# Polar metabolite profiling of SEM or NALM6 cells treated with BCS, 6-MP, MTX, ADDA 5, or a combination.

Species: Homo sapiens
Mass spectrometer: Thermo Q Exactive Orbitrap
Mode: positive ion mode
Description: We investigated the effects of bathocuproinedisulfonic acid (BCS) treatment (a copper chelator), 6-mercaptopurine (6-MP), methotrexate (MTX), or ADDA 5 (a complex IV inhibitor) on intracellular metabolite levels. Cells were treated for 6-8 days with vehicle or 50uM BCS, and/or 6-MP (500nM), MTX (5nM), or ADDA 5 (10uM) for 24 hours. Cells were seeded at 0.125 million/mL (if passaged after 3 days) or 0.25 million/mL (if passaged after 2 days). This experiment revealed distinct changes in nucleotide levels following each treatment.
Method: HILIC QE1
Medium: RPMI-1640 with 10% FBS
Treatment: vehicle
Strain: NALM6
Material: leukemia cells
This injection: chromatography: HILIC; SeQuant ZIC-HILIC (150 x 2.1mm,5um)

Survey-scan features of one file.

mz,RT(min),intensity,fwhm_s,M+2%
88.112,6.85,5.3e5,32,-
160.060,6.85,3.6e5,38,-
722.509,6.85,3.6e5,13,-
203.056,6.85,3.3e5,16,-
537.191,6.85,2.8e5,11,-
412.389,6.85,2.1e5,45,-
304.113,6.85,1.8e5,64,-
403.118,6.85,1.7e5,72,-
347.089,6.85,1.7e5,13,-
419.113,6.85,1.6e5,64,-
381.170,6.85,1.5e5,10,-
812.612,6.85,1.5e5,21,-
136.021,6.85,1.5e5,66,-
117.066,6.85,1.4e5,19,-
124.100,6.85,1.3e5,18,-
503.230,6.85,1.3e5,35,-
407.021,6.88,4.4e5,34,-
305.001,6.88,2.5e5,16,-
426.096,6.88,2.5e5,21,-
334.113,6.88,2.4e5,71,-
306.118,6.88,2.4e5,26,-
148.097,6.88,1.1e5,8,-
252.107,6.91,7.5e5,55,-
430.109,6.91,6.4e5,26,-
89.034,6.91,6.2e5,19,-
168.076,6.91,4.9e5,26,-
290.086,6.91,4.8e5,53,-
354.083,6.91,4.7e5,24,-
298.093,6.91,3.8e5,22,-
353.043,6.91,3.7e5,18,-
320.097,6.91,3.2e5,38,-
209.003,6.91,2.6e5,22,-
342.048,6.91,2.6e5,16,-
362.108,6.91,2.4e5,77,-
395.054,6.91,2.3e5,16,-
292.113,6.91,2.3e5,11,-
305.134,6.91,2.2e5,21,-
300.070,6.91,1.9e5,18,-
150.066,6.91,1.7e5,19,-
138.091,6.91,1.4e5,40,-
285.071,6.91,1.4e5,30,-
436.222,6.91,1.4e5,18,-
303.118,6.91,1.4e5,18,-
273.108,6.91,1.4e5,26,-
349.087,6.91,1.4e5,29,-
316.113,6.91,1.3e5,19,-
170.117,6.91,1.2e5,22,-
254.065,6.91,1.1e5,29,-
190.071,6.93,7.6e5,43,-
88.076,6.93,6.3e5,80,-
326.088,6.93,6.2e5,21,-
235.092,6.93,6.2e5,37,-
146.044,6.93,4.6e5,80,-
348.092,6.93,4.4e5,42,-
358.367,6.93,3.7e5,87,-
315.081,6.93,3.3e5,48,-
280.102,6.93,3.1e5,72,-
295.113,6.93,2.8e5,40,-
331.044,6.93,2.6e5,22,-
159.076,6.93,2.5e5,18,-
762.592,6.93,2.1e5,39,-
219.056,6.93,2.1e5,85,-
314.054,6.93,1.9e5,8,-
194.117,6.93,1.8e5,87,-
370.043,6.93,1.8e5,16,-
292.066,6.93,1.6e5,71,-
362.157,6.93,1.5e5,71,-
332.061,6.93,1.4e5,32,-
404.130,6.93,1.4e5,14,-
284.098,6.93,1.3e5,18,-
104.070,6.96,4.1e5,58,-
158.044,6.96,3.5e5,77,-
146.081,6.96,3.1e5,21,-
118.050,6.96,2.2e5,79,-
463.119,6.96,2.2e5,21,-
303.049,6.96,2.1e5,18,-
301.048,6.96,1.9e5,11,-
269.076,6.96,1.6e5,50,-
215.102,6.96,1.6e5,34,-
190.107,6.96,1.6e5,48,-
364.123,6.96,1.3e5,43,-
122.071,6.96,1.1e5,38,-
181.060,6.99,2.3e5,46,-
237.108,6.99,2.3e5,22,-
177.087,6.99,1.9e5,22,-
325.092,6.99,1.3e5,13,-
333.092,7.01,2.2e5,55,-
410.082,7.01,1.7e5,26,-
75.055,7.12,6.4e5,75,-
271.092,7.12,5.5e5,29,-
261.072,7.12,4.0e5,30,-
359.071,7.12,3.0e5,29,-
401.214,7.12,2.1e5,34,-
397.074,7.12,1.8e5,21,-
399.103,7.12,1.8e5,69,-
262.103,7.12,1.7e5,26,-
513.146,7.12,1.3e5,29,-
374.119,7.12,1.3e5,64,-
436.222,7.12,9.3e4,19,-
272.087,7.15,3.5e5,26,-
124.123,7.15,3.3e5,24,-
359.039,7.15,2.0e5,24,-
137.082,7.15,2.0e5,88,-
176.055,7.15,1.6e5,50,-
349.076,7.15,1.6e5,26,-
223.092,7.15,1.5e5,35,-
100.039,7.15,1.1e5,24,-
228.232,7.15,8.6e4,11,-
111.066,7.18,5.6e5,18,-
124.078,7.18,4.3e5,6,-
124.094,7.18,3.5e5,18,-
178.108,7.18,2.3e5,103,-
139.074,7.18,1.8e5,37,-
224.066,7.18,1.4e5,14,-
135.080,7.18,1.0e5,19,-
202.108,7.18,1.0e5,18,-
72.044,7.18,9.6e4,14,-
123.079,7.20,6.0e5,8,-
124.096,7.20,4.1e5,11,-
140.082,7.20,3.3e5,88,-
319.124,7.20,2.5e5,16,-
82.052,7.20,2.4e5,6,-
124.100,7.20,1.6e5,11,-
234.077,7.20,1.4e5,24,-
346.124,7.20,1.2e5,19,-
227.183,7.20,9.2e4,18,-
290.240,7.20,7.5e4,8,-
174.087,7.23,1.5e5,14,-
381.038,7.23,1.2e5,18,-
424.108,7.26,8.1e4,11,-
214.180,7.31,1.2e5,21,-
249.079,7.31,1.1e5,11,-
317.048,7.31,9.7e4,11,-
265.103,7.34,2.6e5,42,-
291.051,7.34,1.3e5,16,-
316.102,7.34,1.3e5,38,-
282.132,7.34,9.4e4,24,-
266.087,7.36,7.6e5,66,-
206.102,7.36,7.2e5,22,-
232.042,7.36,7.0e5,24,-
263.087,7.36,6.9e5,24,-
277.102,7.36,5.8e5,22,-
392.118,7.36,5.2e5,29,-
214.032,7.36,5.1e5,18,-
273.071,7.36,3.7e5,43,-
337.030,7.36,3.2e5,21,-
433.108,7.36,3.2e5,34,-
288.070,7.36,3.0e5,32,-
286.103,7.36,2.7e5,18,-
349.124,7.36,2.5e5,29,-
180.086,7.36,2.5e5,50,-
239.139,7.36,2.4e5,42,-
182.045,7.36,2.0e5,47,-
378.103,7.36,1.9e5,77,-
469.039,7.36,1.9e5,6,-
352.123,7.36,1.8e5,30,-
202.180,7.36,1.6e5,61,-
344.108,7.36,1.6e5,11,-
289.053,7.36,1.6e5,40,-
345.042,7.36,1.5e5,13,-
324.092,7.36,1.4e5,48,-
352.087,7.36,1.4e5,35,-
314.084,7.36,1.4e5,18,-
319.046,7.36,1.4e5,11,-
186.095,7.36,1.3e5,50,-
335.108,7.36,1.3e5,43,-
168.011,7.36,1.3e5,11,-
548.228,7.36,1.2e5,32,-
341.028,7.36,1.2e5,10,-
313.117,7.36,1.1e5,13,-
521.196,7.36,1.0e5,14,-
421.335,7.36,9.9e4,14,-
201.050,7.36,9.7e4,14,-
226.180,7.39,6.6e5,80,-
366.132,7.39,6.0e5,13,-
375.198,7.39,2.8e5,24,-
334.075,7.39,2.6e5,22,-
227.102,7.39,1.8e5,61,-
352.067,7.39,1.1e5,11,-
138.091,7.39,1.1e5,22,-
452.246,7.39,1.0e5,22,-
234.148,7.39,9.7e4,30,-
758.567,7.39,9.6e4,10,-
338.098,7.42,3.1e5,18,-
352.320,7.42,1.7e5,72,-
663.453,7.42,1.6e5,38,-
282.117,7.42,1.5e5,35,-
152.016,7.42,1.0e5,19,-
332.095,7.44,2.9e5,19,-
205.191,7.44,2.8e5,14,-
321.129,7.44,2.7e5,27,-
362.083,7.44,2.5e5,13,-
206.066,7.44,2.3e5,64,-
291.068,7.44,2.2e5,13,-
320.060,7.44,2.1e5,29,-
680.479,7.44,2.0e5,66,-
332.146,7.44,2.0e5,16,-
464.083,7.44,1.9e5,10,-
380.118,7.44,1.9e5,61,-
340.077,7.44,1.9e5,8,-
